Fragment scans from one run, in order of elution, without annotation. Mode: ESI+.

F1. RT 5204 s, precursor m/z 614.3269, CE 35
- Big peaks: 554.4952	555.4550	595.4255	596.4866
- Mid-size peaks: 208.8153	343.3932	376.2659	438.4510	439.3778	478.0612	478.9999	533.4208	535.5001	539.3393	540.4962	541.4306	552.8035	553.5916	556.3989	567.5168	582.7772	597.4222

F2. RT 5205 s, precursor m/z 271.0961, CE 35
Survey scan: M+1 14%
- Big peaks: 203.0309
- Small peaks: 250.4540

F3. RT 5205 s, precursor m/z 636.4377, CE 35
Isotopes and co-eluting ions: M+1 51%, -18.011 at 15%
- Big peaks: 225.1851	508.4302	538.1028	599.9169	600.5953	617.5027	618.5333
- Mid-size peaks: 211.2466	221.1481	233.1863	234.1887	284.6940	287.2451	311.2776	315.3745	379.2592	490.4128	501.3139	543.3963	549.6430	582.7053	604.4729

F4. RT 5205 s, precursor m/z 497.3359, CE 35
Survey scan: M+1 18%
- Big peaks: 185.0938	479.4294
- Small peaks: 184.1841	325.1372	362.3879	437.3881	455.4203

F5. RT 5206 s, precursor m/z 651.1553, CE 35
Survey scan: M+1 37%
- Big peaks: 271.0814	519.1445
- Mid-size peaks: 433.2435
- Small peaks: 403.2438	475.2495	507.5806	508.4789	565.1468	614.7735	632.3755	633.3882

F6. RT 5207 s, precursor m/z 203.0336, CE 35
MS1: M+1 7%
- Big peaks: 147.0478	158.9635	175.0787
- Mid-size peaks: 131.0207
- Small peaks: 102.8916

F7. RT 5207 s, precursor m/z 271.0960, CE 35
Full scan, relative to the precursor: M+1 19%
- Big peaks: 203.0282
- Small peaks: 250.5582

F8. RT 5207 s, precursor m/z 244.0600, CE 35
- Big peaks: 159.0430	216.1949	226.1003
- Mid-size peaks: 80.9362	145.1031	158.0951	159.9059	165.9821	168.0576	173.0387	176.1993	185.0629	188.2193	197.0609	198.0176	202.1192	208.9953	214.1268	223.2650	224.9361	227.2316	228.1046

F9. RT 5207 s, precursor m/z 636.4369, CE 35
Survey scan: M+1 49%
- Big peaks: 225.0099	520.3882	582.5104	600.4135	617.4987	618.3002
- Mid-size peaks: 208.7567	233.0848	251.2029	285.3348	286.3391	287.1635	312.3364	354.7833	365.7484	376.3121	379.1982	501.2145	508.3018	538.5609	564.2960	612.9127

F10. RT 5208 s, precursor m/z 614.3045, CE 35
- Big peaks: 554.4294	555.3327	595.4630	596.4896
- Mid-size peaks: 287.1030	350.1069	353.1068	357.1594	500.0950	523.4046	539.8541	540.5042	541.3876	542.8595	546.7562	549.4310	553.5418	567.4557	568.2949	577.6380	581.5223	597.5040

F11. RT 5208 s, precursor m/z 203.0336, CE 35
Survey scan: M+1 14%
- Big peaks: 146.9804	159.0717
- Mid-size peaks: 131.0608	175.0727
- Small peaks: 102.9751	118.9596

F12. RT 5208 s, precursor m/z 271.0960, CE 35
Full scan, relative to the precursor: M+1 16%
- Big peaks: 203.0377
- Small peaks: 250.5519

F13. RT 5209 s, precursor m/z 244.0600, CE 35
- Big peaks: 145.0567	173.0477	187.1168	202.9462	216.1308	226.0323	227.1832
- Mid-size peaks: 81.0981	108.0775	154.9660	158.0806	159.1604	170.1433	171.0975	183.0867	184.1872	185.0622	186.0753	188.1909	196.1319	200.8790	209.1669

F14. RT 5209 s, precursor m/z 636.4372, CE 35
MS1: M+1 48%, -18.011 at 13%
- Big peaks: 225.1889	600.2974	617.6339	618.4441
- Mid-size peaks: 208.1852	233.0184	277.2579	285.0808	325.2860	357.2307	432.3159	450.2216	461.4357	472.8753	475.5480	500.5045	506.4517	508.5046	575.6965	589.8224	601.5445	619.6050

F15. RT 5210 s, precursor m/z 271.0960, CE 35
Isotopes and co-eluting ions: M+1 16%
- Big peaks: 203.0296	204.0102
- Small peaks: 251.0142

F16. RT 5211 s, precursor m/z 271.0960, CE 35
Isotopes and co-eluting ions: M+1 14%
- Big peaks: 202.9928
- Small peaks: 250.5633

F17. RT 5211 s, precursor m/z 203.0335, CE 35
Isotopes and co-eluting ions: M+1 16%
- Big peaks: 146.9863	158.9765	175.0270
- Mid-size peaks: 131.0421
- Small peaks: 102.8841	160.0674	161.1560

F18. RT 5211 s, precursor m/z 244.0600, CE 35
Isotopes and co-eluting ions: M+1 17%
- Big peaks: 80.9832	131.1018	198.1734	202.9827	216.1161	226.0580	227.0679
- Mid-size peaks: 105.1190	133.0253	142.9689	145.1116	150.0314	159.0069	183.0567	189.2387	201.0641	202.0925	208.0301	209.1671	213.8184	220.9695	224.0940

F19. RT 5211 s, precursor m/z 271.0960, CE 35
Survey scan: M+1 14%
- Big peaks: 203.0077	204.0307

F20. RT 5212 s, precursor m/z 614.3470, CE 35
- Big peaks: 478.8073	554.4116	555.3521	595.4966	596.4156
- Mid-size peaks: 325.3686	326.7456	331.2660	412.3105	414.7441	482.1998	529.2614	540.4393	541.6356	542.5769	545.5208	553.4798	567.6306	568.4020	569.7297	578.6922	605.0187

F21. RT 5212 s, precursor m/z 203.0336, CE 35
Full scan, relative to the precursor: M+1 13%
- Big peaks: 147.0618	159.0398	174.9273
- Mid-size peaks: 131.0396
- Small peaks: 103.1063

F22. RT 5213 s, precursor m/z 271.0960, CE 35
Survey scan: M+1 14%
- Big peaks: 203.0001
- Small peaks: 250.5614

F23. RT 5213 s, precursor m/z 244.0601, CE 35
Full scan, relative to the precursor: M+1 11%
- Big peaks: 109.9758	119.0197	128.9910	145.1067	146.0988	159.1137	160.0166	172.1278	173.1336	174.0188	184.1572	200.1443	201.1362	202.2248	203.2243	215.2381	216.2410	223.8720	227.2020	229.1573
- Mid-size peaks: 180.0997	198.0094

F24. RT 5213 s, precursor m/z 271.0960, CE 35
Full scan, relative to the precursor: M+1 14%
- Big peaks: 203.0831	203.9970

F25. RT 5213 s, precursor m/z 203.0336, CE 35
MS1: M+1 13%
- Big peaks: 148.0407	159.9993
- Mid-size peaks: 132.0401	147.0853	158.9695	176.0955
- Small peaks: 103.8986	119.0438	130.9539	144.1921	161.0405	175.1548

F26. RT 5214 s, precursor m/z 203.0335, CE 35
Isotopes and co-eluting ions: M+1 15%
- Big peaks: 146.9831	159.0379
- Mid-size peaks: 131.0342	175.0671

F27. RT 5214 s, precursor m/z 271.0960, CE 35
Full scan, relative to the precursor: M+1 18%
- Big peaks: 202.9967
- Small peaks: 250.5330

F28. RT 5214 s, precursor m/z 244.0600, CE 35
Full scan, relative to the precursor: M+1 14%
- Big peaks: 81.0337	118.9264	131.0736	145.0554	156.1139	158.9660	160.0913	173.0427	174.2216	183.1805	187.1564	202.2052	215.1964	216.1505	226.2245	228.9245
- Mid-size peaks: 144.0497	163.0413	198.0491	201.1452	203.0524	227.1487

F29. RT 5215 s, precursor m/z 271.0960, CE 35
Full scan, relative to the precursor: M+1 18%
- Big peaks: 203.1258	204.0147
- Small peaks: 250.9926

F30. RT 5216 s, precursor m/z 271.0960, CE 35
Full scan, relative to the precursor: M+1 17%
- Big peaks: 203.0113
- Small peaks: 250.4950

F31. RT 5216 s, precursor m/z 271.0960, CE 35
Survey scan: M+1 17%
- Big peaks: 203.0154	204.0140
- Small peaks: 251.2886

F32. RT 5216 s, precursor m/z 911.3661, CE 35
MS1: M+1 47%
- Big peaks: 271.1548	519.1931
- Mid-size peaks: 433.2007	475.1411	663.3734	825.3621
- Small peaks: 313.1221	349.3804	357.1521	375.3246	379.1564	501.1854	616.3531	631.4785	645.4745	683.5167	705.6063	867.0203	875.5403	883.7229	892.9414	893.5965

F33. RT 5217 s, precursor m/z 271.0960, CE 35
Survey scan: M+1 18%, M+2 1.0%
- Big peaks: 203.0061
- Small peaks: 250.5055

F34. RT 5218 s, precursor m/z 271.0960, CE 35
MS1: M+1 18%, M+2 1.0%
- Big peaks: 203.0222	204.0804
- Small peaks: 250.9316

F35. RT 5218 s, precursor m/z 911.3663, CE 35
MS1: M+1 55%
- Big peaks: 271.1551	519.1507
- Mid-size peaks: 433.0684	663.4356	825.4235	893.4622
- Small peaks: 313.2521	337.1720	339.3327	375.3762	403.0500	475.0516	501.1835	631.3934	645.4776	683.6379	741.6649	892.5853

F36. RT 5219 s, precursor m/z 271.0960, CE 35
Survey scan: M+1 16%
- Big peaks: 203.0030
- Small peaks: 250.4558

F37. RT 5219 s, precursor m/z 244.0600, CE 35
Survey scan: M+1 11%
- Big peaks: 106.9243	109.0268	130.9948	144.9666	159.1008	160.0881	173.2102	186.0621	188.1474	199.0928	202.9743	216.0165	223.2350	226.1363	229.1234
- Mid-size peaks: 80.0241	81.0946	127.0480	131.9582	174.1915	200.0225	215.0264

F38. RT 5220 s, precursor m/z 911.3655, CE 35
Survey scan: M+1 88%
- Big peaks: 271.1277	519.3058
- Mid-size peaks: 433.0507	663.4760	825.3065
- Small peaks: 313.2258	337.0441	357.3142	367.3272	375.2250	379.1102	421.0929	475.3307	483.2627	501.2054	631.2420	645.4662	683.4432	867.1871	892.1530	893.2612

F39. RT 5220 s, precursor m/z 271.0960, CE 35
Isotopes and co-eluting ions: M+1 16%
- Big peaks: 203.1012	204.0001
- Small peaks: 251.1005

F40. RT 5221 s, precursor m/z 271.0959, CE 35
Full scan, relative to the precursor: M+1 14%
- Big peaks: 203.0101
- Small peaks: 250.5306

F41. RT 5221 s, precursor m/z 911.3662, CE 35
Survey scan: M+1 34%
- Big peaks: 271.0936	519.2277
- Mid-size peaks: 433.1959	475.1987	663.4502	825.2795	893.3709
- Small peaks: 295.0994	297.0912	313.2267	337.1141	349.2809	385.3134	465.4432	483.2067	501.2478	631.4748	645.3720	867.3326	892.6326

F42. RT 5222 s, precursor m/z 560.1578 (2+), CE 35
- Big peaks: 492.0427	526.0898
- Mid-size peaks: 323.0976	357.1138	391.0106	425.0560	458.0586	781.1411
- Small peaks: 202.9882	271.0840	331.5423	365.4864	366.2864	391.6851	399.5961	400.4974	424.0696	433.4196	434.2191	541.5146	542.5079	713.1620

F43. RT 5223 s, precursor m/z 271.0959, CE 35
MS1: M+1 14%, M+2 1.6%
- Big peaks: 203.0027
- Small peaks: 250.4740

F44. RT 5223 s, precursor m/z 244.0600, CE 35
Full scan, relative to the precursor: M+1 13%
- Big peaks: 106.9837	116.9846	131.1114	132.0267	144.9268	146.0636	159.0106	160.1464	170.1081	173.2142	203.0422	215.1849	216.1751	226.1616	227.0732	229.1707
- Mid-size peaks: 81.0081	92.9740	127.0571	158.0696	174.0896	184.2215

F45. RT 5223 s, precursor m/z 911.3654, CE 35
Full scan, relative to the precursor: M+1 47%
- Big peaks: 271.0904	519.2742
- Mid-size peaks: 433.1980	663.4734	825.3014
- Small peaks: 283.0327	295.3351	313.1918	337.2868	375.2392	385.1390	475.1410	483.1940	501.2339	631.5571	645.6059	838.9843	867.2969	892.6132	893.4775

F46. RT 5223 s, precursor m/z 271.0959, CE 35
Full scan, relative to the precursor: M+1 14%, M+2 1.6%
- Big peaks: 203.0223	204.0449
- Small peaks: 251.2054

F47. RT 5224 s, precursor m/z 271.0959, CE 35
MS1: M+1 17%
- Big peaks: 202.9630
- Small peaks: 250.5277

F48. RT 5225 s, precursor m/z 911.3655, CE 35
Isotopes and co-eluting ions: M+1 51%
- Big peaks: 271.0537	519.2712
- Mid-size peaks: 433.1188	663.3444	825.3483	893.3826
- Small peaks: 313.1252	337.2632	357.2521	375.2689	379.2940	447.4639	475.1119	483.2036	501.3510	569.6690	617.2133	631.4301	645.5296	678.5993	867.5138	892.4136

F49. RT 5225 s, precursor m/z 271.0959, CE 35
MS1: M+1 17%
- Big peaks: 203.0063	204.0340
- Small peaks: 251.1411

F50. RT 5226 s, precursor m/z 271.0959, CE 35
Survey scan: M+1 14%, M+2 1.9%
- Big peaks: 203.0073
- Small peaks: 250.5133

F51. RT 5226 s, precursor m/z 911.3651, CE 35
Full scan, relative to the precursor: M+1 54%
- Big peaks: 271.0497	519.1551
- Mid-size peaks: 433.2733	663.4816	825.5203	893.4400
- Small peaks: 313.0717	329.2566	337.2849	355.1477	367.2511	379.2570	385.4329	475.2169	501.1503	645.0280	645.8187	824.9029	867.4058	875.5843	878.9833	892.5331

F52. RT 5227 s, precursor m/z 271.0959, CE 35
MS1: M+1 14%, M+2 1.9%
- Big peaks: 202.9984	204.0116
- Small peaks: 250.9016

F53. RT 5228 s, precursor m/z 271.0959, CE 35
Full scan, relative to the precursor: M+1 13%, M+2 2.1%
- Big peaks: 203.0260
- Small peaks: 250.5117

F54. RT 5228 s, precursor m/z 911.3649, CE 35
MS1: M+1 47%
- Big peaks: 271.1206	519.1649
- Mid-size peaks: 433.0908	663.4244	825.3483	893.2033
- Small peaks: 309.0642	313.0016	375.4321	379.1653	385.2660	403.3156	465.3740	475.2709	483.5413	501.0459	627.4905	645.4013	867.7732	875.4629	893.9180	911.3779

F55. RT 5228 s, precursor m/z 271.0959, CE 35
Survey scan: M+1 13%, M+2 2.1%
- Big peaks: 203.0915	204.0239
- Small peaks: 251.1695

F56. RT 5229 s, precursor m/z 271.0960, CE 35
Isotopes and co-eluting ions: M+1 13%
- Big peaks: 203.0125
- Small peaks: 250.5933

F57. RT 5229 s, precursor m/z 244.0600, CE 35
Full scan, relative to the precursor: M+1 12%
- Big peaks: 80.9009	117.0498	131.0386	145.1329	158.9993	160.0531	173.0832	201.1246	214.9686	216.1393	223.8829	226.1417	228.1956	229.2184
- Mid-size peaks: 91.0367	105.0681	106.9872	144.0069	147.0916	188.0766	203.0749	227.0998

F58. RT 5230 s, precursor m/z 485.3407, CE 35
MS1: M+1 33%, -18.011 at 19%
- Big peaks: 343.2364	359.3709	387.3964	467.3847
- Mid-size peaks: 204.9905	231.1827	233.1484	243.2007	257.1724	301.1463	305.2288	319.2407	331.2813	341.3234	345.3571	355.2792	357.3747	369.4227	373.2833	401.4804	429.4296	443.4793

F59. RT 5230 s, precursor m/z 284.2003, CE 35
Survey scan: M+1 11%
- Big peaks: 156.0179	157.0579	256.2747
- Mid-size peaks: 129.9225	158.0859	168.1153	186.0385	199.0921	200.0963	242.1975	266.2305
- Small peaks: 144.0766	170.1555	172.1455	174.0901	184.0489	185.0879	198.0665	213.2269	228.1858	254.2550	265.2173

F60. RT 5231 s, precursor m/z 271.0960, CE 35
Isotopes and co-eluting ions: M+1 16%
- Big peaks: 203.0180
- Small peaks: 250.5029

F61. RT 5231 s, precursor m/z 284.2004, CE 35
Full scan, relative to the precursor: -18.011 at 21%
- Big peaks: 155.9609	157.0399	256.2068
- Mid-size peaks: 129.9470	158.0301	186.0512	200.1331	266.2102
- Small peaks: 122.0016	144.1000	161.1152	168.1770	170.1599	172.0780	174.1935	182.1368	184.0167	198.0855	199.0769	213.1088	242.2680	254.2264

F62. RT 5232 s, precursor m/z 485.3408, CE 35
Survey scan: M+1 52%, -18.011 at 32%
- Big peaks: 343.3896	359.3284	387.3106	457.5178	467.3203
- Mid-size peaks: 219.2482	257.1994	259.2437	317.0542	331.3157	341.2403	345.3274	357.3693	361.4426	369.3707	373.3346	383.3944	386.3253	401.1870	429.4683	439.2025	443.4031

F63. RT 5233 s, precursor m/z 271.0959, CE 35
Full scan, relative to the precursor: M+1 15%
- Big peaks: 202.9891
- Small peaks: 250.6139

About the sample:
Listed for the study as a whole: Petroselinum crispum, blank sample
Instrument: LTQ-FT (Thermo Fisher Scientific)
Sample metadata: tissue: shoot; organism: Petroselinum crispum; cultivar: Paramount
Dataset: LC-MS analysis of parsley
